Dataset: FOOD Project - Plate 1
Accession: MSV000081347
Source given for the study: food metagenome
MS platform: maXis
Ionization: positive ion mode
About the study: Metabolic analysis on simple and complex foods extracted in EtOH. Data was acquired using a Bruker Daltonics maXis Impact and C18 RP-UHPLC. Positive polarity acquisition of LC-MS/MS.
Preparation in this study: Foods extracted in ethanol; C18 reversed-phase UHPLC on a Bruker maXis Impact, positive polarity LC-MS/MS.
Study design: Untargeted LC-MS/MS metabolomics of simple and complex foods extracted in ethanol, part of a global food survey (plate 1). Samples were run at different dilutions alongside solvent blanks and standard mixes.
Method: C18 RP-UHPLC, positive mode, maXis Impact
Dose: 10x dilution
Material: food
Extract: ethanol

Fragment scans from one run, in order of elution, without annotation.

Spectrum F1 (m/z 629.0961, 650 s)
mz <- c(629.0968, 447.2924, 409.2688, 621.4160, 563.3766, 389.2537, 505.3333, 438.2877, 467.3101, 496.3308)
int <- c(100, 3, 3, 3, 3, 3, 3, 2, 2, 2)

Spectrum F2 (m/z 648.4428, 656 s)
mz <- c(648.4427, 628.7645, 629.1031, 389.2492, 496.3326, 629.4250, 438.7920, 621.4167, 409.2713, 226.9529)
int <- c(100, 11, 10, 5, 4, 4, 4, 4, 3, 3)

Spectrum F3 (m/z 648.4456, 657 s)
mz <- c(648.4451, 447.2902, 621.4236, 467.3099, 628.7663, 505.3333, 99.0809, 389.2563, 371.2439, 380.2415)
int <- c(100, 5, 3, 3, 3, 2, 2, 2, 2, 2)

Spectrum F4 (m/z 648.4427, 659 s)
mz <- c(648.4432, 447.2921, 409.2639, 389.2485, 621.4150, 467.3126, 380.2462, 438.2914, 563.3835, 496.3299)
int <- c(100, 4, 3, 3, 3, 3, 2, 2, 2, 2)

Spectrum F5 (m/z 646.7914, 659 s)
mz <- c(447.2938, 621.4175, 505.3360, 467.3080, 438.2878, 409.2647, 563.3782, 496.3239, 186.1241, 389.2494)
int <- c(100, 81, 67, 60, 56, 56, 54, 53, 45, 45)

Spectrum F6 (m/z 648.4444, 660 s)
mz <- c(648.4435, 409.2696, 621.4175, 389.2516, 447.2902, 467.3077, 117.0923, 438.2885, 505.3336, 563.3746)
int <- c(100, 3, 3, 3, 3, 3, 3, 3, 3, 2)

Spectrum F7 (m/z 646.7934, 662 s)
mz <- c(447.2931, 505.3357, 621.4169, 438.2903, 380.2463, 409.2661, 563.3775, 389.2513, 467.3094, 186.1251)
int <- c(100, 84, 84, 76, 71, 69, 63, 59, 59, 42)

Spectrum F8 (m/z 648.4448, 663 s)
mz <- c(648.4448, 447.2932, 389.2496, 438.2879, 621.4218, 505.3354, 563.3784, 409.2664, 496.3313, 380.2466)
int <- c(100, 4, 3, 3, 2, 2, 2, 2, 2, 2)

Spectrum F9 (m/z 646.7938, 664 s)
mz <- c(447.2926, 621.4188, 438.2919, 467.3115, 389.2520, 409.2674, 505.3372, 563.3735, 380.2476, 117.0921)
int <- c(100, 75, 72, 66, 65, 63, 62, 61, 61, 57)

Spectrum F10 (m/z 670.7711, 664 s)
mz <- c(648.1116, 648.4445, 648.7782, 649.1102, 649.4480, 648.3507, 648.7092)
int <- c(100, 98, 66, 30, 7, 5, 5)

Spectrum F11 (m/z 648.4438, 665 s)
mz <- c(648.4438, 447.2936, 438.2889, 389.2519, 409.2675, 563.3765, 621.4191, 505.3363, 467.3103, 496.3301)
int <- c(100, 3, 3, 3, 2, 2, 2, 2, 2, 2)

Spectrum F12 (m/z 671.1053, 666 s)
mz <- c(648.4449, 648.1113, 648.7832, 649.1169, 649.4479, 667.8003, 668.1262, 649.7827)
int <- c(100, 80, 38, 25, 8, 6, 6, 4)

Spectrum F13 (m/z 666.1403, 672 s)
mz <- c(648.4508, 648.1092, 380.2430, 621.4119, 226.9520, 467.3104, 409.2687, 447.2850, 525.8511, 505.3344)
int <- c(100, 72, 63, 50, 48, 48, 47, 43, 41, 38)

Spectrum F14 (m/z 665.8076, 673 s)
mz <- c(447.2969, 621.4159, 563.3772, 409.2647, 467.3068, 505.3364, 186.1285, 496.3326, 438.2878, 351.2247)
int <- c(100, 94, 88, 84, 77, 70, 58, 52, 52, 50)

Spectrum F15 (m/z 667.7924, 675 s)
mz <- c(667.7916, 447.2969, 621.4143, 389.2521, 380.2463, 563.3817, 505.3417, 409.2698, 496.3285, 438.2898)
int <- c(100, 4, 3, 3, 3, 3, 3, 3, 2, 2)

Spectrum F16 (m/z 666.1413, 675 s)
mz <- c(447.2929, 505.3365, 467.3112, 409.2678, 438.2854, 389.2508, 563.3793, 621.4175, 448.2997, 496.3338)
int <- c(100, 79, 75, 68, 68, 67, 65, 65, 59, 52)

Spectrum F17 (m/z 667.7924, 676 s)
mz <- c(667.7928, 447.2960, 438.2918, 409.2698, 621.4200, 505.3352, 496.3335, 467.3112, 117.0922, 389.2527)
int <- c(100, 4, 3, 3, 3, 3, 2, 2, 2, 2)

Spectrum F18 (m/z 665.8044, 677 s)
mz <- c(447.2944, 563.3807, 505.3356, 621.4207, 438.2898, 496.3323, 389.2515, 409.2661, 467.3095, 380.2458)
int <- c(100, 87, 78, 74, 69, 67, 67, 66, 60, 54)

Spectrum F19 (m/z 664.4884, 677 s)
mz <- c(438.2882, 447.2924, 389.2504, 409.2688, 505.3353, 467.3096, 621.4202, 380.2471, 563.3772, 117.0923)
int <- c(100, 92, 90, 86, 83, 81, 67, 63, 63, 61)

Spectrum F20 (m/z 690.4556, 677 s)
mz <- c(667.7899, 667.4586, 668.1259, 668.4539, 668.7947, 226.9506, 669.1249, 667.6905)
int <- c(100, 90, 72, 21, 16, 8, 5, 4)

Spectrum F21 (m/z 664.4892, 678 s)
mz <- c(447.2927, 505.3352, 621.4213, 438.2903, 563.3754, 409.2691, 380.2472, 389.2536, 467.3112, 117.0922)
int <- c(100, 84, 84, 83, 80, 74, 69, 63, 61, 56)

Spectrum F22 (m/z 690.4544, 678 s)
mz <- c(667.7883, 667.4595, 668.1273, 668.4591, 668.7958, 669.1341, 216.9227)
int <- c(100, 83, 58, 23, 14, 5, 4)

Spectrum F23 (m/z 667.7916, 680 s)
mz <- c(667.7925, 447.2937, 621.4178, 409.2682, 505.3358, 389.2506, 438.2872, 467.3121, 563.3778, 496.3322)
int <- c(100, 3, 2, 2, 2, 2, 2, 2, 2, 2)

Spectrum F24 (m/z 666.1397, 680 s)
mz <- c(447.2945, 467.3117, 389.2518, 621.4217, 496.3311, 409.2669, 438.2884, 505.3328, 563.3748, 380.2470)
int <- c(100, 90, 90, 77, 75, 73, 70, 68, 67, 60)

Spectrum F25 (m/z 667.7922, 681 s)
mz <- c(667.7921, 447.2933, 438.2894, 389.2522, 409.2679, 621.4182, 467.3102, 563.3779, 505.3362, 380.2478)
int <- c(100, 3, 2, 2, 2, 2, 2, 2, 2, 2)

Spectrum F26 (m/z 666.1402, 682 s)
mz <- c(447.2950, 438.2885, 409.2684, 505.3375, 621.4184, 496.3310, 389.2522, 563.3752, 467.3116, 380.2450)
int <- c(100, 81, 72, 71, 68, 65, 62, 60, 58, 50)

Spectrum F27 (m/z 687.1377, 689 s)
mz <- c(687.1393, 667.7910, 667.4590, 685.4378, 668.1243, 668.4597, 496.3300, 668.7878, 438.2909, 679.4532)
int <- c(100, 36, 29, 25, 21, 8, 6, 4, 4, 3)

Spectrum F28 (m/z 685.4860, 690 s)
mz <- c(667.7914, 667.4572, 679.4667, 668.1267, 438.7883, 409.2670, 438.2833, 447.2959, 389.2491, 505.3419)
int <- c(100, 91, 48, 40, 32, 32, 28, 28, 27, 27)

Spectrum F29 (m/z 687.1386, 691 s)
mz <- c(687.1381, 667.7900, 667.4559, 685.4365, 668.1279, 438.2882, 467.3137, 409.2680, 679.4593, 668.4680)
int <- c(100, 10, 8, 7, 5, 5, 4, 4, 3, 3)

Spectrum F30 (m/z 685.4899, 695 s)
mz <- c(409.2667, 438.2868, 505.3338, 447.2927, 467.3084, 679.4662, 563.3791, 389.2531, 621.4207, 496.3336)
int <- c(100, 87, 85, 82, 80, 73, 73, 71, 69, 68)

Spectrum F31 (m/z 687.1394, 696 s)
mz <- c(687.1401, 438.2880, 447.2920, 409.2681, 389.2514, 496.3329, 679.4597, 621.4193, 467.3091, 380.2468)
int <- c(100, 3, 3, 3, 3, 3, 3, 2, 2, 2)

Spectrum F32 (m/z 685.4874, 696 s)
mz <- c(438.2887, 447.2941, 467.3104, 380.2465, 409.2674, 679.4639, 389.2519, 505.3354, 621.4204, 496.3323)
int <- c(100, 99, 85, 84, 78, 76, 74, 74, 70, 63)

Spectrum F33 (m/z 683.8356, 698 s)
mz <- c(409.2679, 447.2938, 679.4633, 467.3084, 438.2894, 389.2514, 621.4188, 380.2455, 505.3349, 496.3278)
int <- c(100, 93, 91, 90, 85, 79, 78, 78, 75, 65)

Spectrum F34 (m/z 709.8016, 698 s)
mz <- c(686.8052, 687.1399, 687.4730, 687.8061, 688.1407, 688.4745, 687.3538)
int <- c(100, 97, 66, 27, 17, 4, 4)

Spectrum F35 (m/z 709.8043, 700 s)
mz <- c(687.1425, 686.8068, 687.4740, 687.8057, 688.1506, 686.7374, 687.0609)
int <- c(100, 92, 66, 28, 15, 6, 4)

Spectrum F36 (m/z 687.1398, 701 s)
mz <- c(687.1397, 467.3109, 447.2948, 409.2689, 438.2900, 389.2517, 679.4613, 563.3758, 496.3330, 505.3341)
int <- c(100, 3, 3, 2, 2, 2, 2, 2, 2, 2)

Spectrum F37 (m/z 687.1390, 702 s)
mz <- c(687.1396, 447.2933, 409.2681, 679.4617, 467.3104, 621.4185, 380.2467, 505.3344, 389.2542, 496.3308)
int <- c(100, 3, 2, 2, 2, 2, 2, 2, 2, 2)

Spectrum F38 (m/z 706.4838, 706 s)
mz <- c(687.1426, 686.8038, 687.4713, 706.4847, 687.8077, 688.1302, 688.4850)
int <- c(100, 97, 75, 61, 28, 10, 5)

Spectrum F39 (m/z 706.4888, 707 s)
mz <- c(706.4850, 687.1413, 686.8066, 687.4747, 687.8045, 688.1468, 409.2651, 505.3399, 438.7936, 158.9635)
int <- c(100, 69, 56, 38, 10, 4, 4, 4, 3, 3)

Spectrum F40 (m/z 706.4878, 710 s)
mz <- c(706.4870, 687.1399, 686.8020, 687.4755, 409.2669, 226.9515, 389.2530, 467.3094, 447.2889, 687.8033)
int <- c(100, 12, 11, 7, 5, 3, 3, 3, 2, 2)

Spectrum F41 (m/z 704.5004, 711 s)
mz <- c(687.1423, 438.2911, 447.2962, 525.3537, 686.8123, 505.3341, 687.4789, 389.2545, 226.9530, 117.0913)
int <- c(100, 57, 55, 53, 50, 48, 47, 47, 46, 44)

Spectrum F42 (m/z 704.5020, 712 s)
mz <- c(226.9522, 409.2676, 467.3105, 679.4611, 438.2950, 175.1335, 351.2264, 438.7931, 621.4207, 447.2942)
int <- c(100, 99, 93, 63, 58, 57, 53, 50, 49, 48)

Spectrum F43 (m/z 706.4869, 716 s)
mz <- c(706.4866, 467.3103, 409.2679, 447.2912, 496.3298, 679.4617, 380.2491, 438.2887, 554.3734, 563.3758)
int <- c(100, 3, 3, 3, 3, 2, 2, 2, 2, 2)

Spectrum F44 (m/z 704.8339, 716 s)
mz <- c(438.2892, 409.2650, 467.3092, 447.2944, 679.4643, 380.2466, 389.2509, 496.3327, 226.9520, 505.3367)
int <- c(100, 92, 84, 78, 77, 74, 64, 62, 61, 57)

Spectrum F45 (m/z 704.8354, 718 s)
mz <- c(467.3116, 438.2870, 409.2678, 496.3316, 679.4615, 505.3347, 447.2942, 389.2532, 621.4195, 525.3516)
int <- c(100, 82, 67, 60, 60, 57, 54, 54, 53, 48)

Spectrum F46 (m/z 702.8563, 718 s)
mz <- c(409.2678, 467.3092, 496.3290, 438.2896, 447.2909, 380.2468, 467.8112, 679.4593, 505.3382, 621.4205)
int <- c(100, 98, 95, 85, 82, 80, 68, 66, 66, 62)

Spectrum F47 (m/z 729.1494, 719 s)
mz <- c(706.4882, 706.1523, 706.8210, 707.1533, 707.4891, 706.0901, 706.4204)
int <- c(100, 92, 70, 32, 15, 7, 7)

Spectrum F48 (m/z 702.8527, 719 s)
mz <- c(438.2878, 409.2698, 447.2957, 496.3322, 467.3071, 679.4619, 389.2519, 117.0917, 505.3356, 525.3513)
int <- c(100, 86, 80, 78, 71, 62, 57, 56, 56, 55)

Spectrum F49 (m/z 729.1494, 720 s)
mz <- c(706.4862, 706.1520, 706.8193, 707.1519, 707.4897, 706.3831)
int <- c(100, 78, 75, 31, 9, 5)

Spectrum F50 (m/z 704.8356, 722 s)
mz <- c(409.2677, 438.2883, 467.3108, 679.4595, 496.3320, 447.2933, 621.4206, 505.3339, 389.2501, 525.3510)
int <- c(100, 97, 95, 85, 80, 80, 77, 71, 66, 61)

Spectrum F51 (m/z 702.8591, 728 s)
mz <- c(226.9520, 158.9652, 362.9258, 467.3096, 438.2899, 496.3320, 679.4678, 380.2468, 447.2933, 525.3513)
int <- c(100, 24, 18, 16, 14, 14, 12, 11, 10, 10)

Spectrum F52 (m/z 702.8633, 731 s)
mz <- c(226.9519, 158.9659, 117.0905, 467.3102, 505.3432, 679.4622, 99.0824, 438.2891, 362.9295, 447.2913)
int <- c(100, 25, 17, 14, 11, 11, 10, 9, 9, 7)
